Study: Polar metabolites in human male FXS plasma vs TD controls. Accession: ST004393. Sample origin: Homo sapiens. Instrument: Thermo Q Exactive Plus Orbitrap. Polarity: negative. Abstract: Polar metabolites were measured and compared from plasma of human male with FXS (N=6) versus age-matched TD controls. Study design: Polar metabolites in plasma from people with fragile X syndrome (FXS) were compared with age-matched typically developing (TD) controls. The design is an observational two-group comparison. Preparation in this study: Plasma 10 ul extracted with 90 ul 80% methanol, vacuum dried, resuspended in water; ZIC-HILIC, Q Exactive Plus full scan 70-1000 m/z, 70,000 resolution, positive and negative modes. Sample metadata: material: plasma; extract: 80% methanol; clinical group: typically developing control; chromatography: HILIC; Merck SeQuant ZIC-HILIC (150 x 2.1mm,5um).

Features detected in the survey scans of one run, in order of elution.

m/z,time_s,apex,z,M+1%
219.088,164,8.4e4,-,-
197.082,164,8.0e4,-,-
92.020,166,2.3e5,-,-
190.062,166,8.0e4,-,-
150.055,166,7.9e4,-,-
271.095,166,7.2e4,-,-
127.075,167,8.8e4,-,-
111.044,167,8.7e4,-,-
76.003,169,3.1e5,-,-
140.045,169,1.3e5,-,-
253.072,169,1.2e5,-,-
98.035,169,1.2e5,-,-
104.024,169,1.1e5,-,-
100.998,169,1.1e5,-,-
137.046,169,1.0e5,-,-
94.040,169,9.5e4,-,-
76.987,169,8.0e4,-,-
179.057,170,5.4e5,-,-
109.028,170,2.2e5,-,-
103.998,170,7.8e4,-,-
140.071,170,7.6e4,-,-
167.034,170,7.2e4,-,-
129.038,172,1.1e5,-,-
148.039,172,8.9e4,-,-
197.093,173,7.3e4,-,-
98.948,175,3.0e5,-,-
132.867,175,8.0e4,-,-
115.029,176,1.0e5,-,-
156.066,176,8.0e4,-,-
174.022,177,2.0e5,-,-
154.983,177,1.1e5,-,-
158.054,177,1.0e5,-,-
170.046,177,8.7e4,-,-
209.045,177,8.3e4,-,-
105.018,177,6.9e4,-,-
266.116,179,1.1e5,-,-
178.073,179,9.0e4,-,-
141.029,179,8.0e4,-,-
154.086,179,7.3e4,-,-
134.060,180,6.6e5,-,-
352.016,180,4.9e5,1,12
97.065,180,1.4e5,-,-
429.994,180,1.3e5,-,-
298.157,180,9.7e4,-,-
123.901,180,9.6e4,-,-
195.905,182,1.4e5,-,-
121.028,183,3.1e5,-,-
158.081,183,1.0e5,-,-
130.050,183,9.7e4,-,-
190.965,183,8.1e4,-,-
76.003,185,3.2e5,-,-
204.088,185,1.9e5,-,-
97.003,185,1.9e5,-,-
151.062,185,1.9e5,-,-
110.043,185,1.6e5,-,-
115.014,185,1.6e5,-,-
167.057,185,1.5e5,-,-
104.024,185,1.4e5,-,-
140.034,185,1.2e5,-,-
94.040,185,1.2e5,-,-
100.003,185,1.2e5,-,-
190.054,185,1.2e5,-,-
212.057,185,1.1e5,-,-
117.045,185,1.1e5,-,-
79.029,185,1.1e5,-,-
158.054,185,1.1e5,-,-
201.089,185,1.0e5,-,-
108.032,185,1.0e5,-,-
125.071,185,9.1e4,-,-
165.066,185,9.0e4,-,-
137.071,185,8.9e4,-,-
126.030,185,8.7e4,-,-
195.067,185,8.3e4,-,-
175.025,185,8.1e4,-,-
149.071,185,7.4e4,-,-
149.082,185,7.3e4,-,-
101.060,186,4.3e5,-,-
148.014,186,1.6e5,-,-
206.045,186,1.3e5,-,-
140.071,186,9.3e4,-,-
90.026,186,8.7e4,-,-
79.956,187,4.1e5,-,-
118.903,187,7.2e4,-,-
188.035,189,1.1e5,-,-
218.104,189,9.4e4,-,-
131.043,189,8.5e4,-,-
308.978,189,7.1e4,-,-
135.066,190,3.3e5,-,-
188.093,190,1.7e5,-,-
137.046,190,1.3e5,-,-
194.056,190,1.2e5,-,-
218.068,190,1.1e5,-,-
149.054,190,1.1e5,-,-
180.077,190,1.0e5,-,-
93.045,190,9.8e4,-,-
135.038,190,8.7e4,-,-
199.081,190,7.3e4,-,-
168.049,190,7.2e4,-,-
386.955,190,7.0e4,-,-
86.939,192,4.0e5,-,-
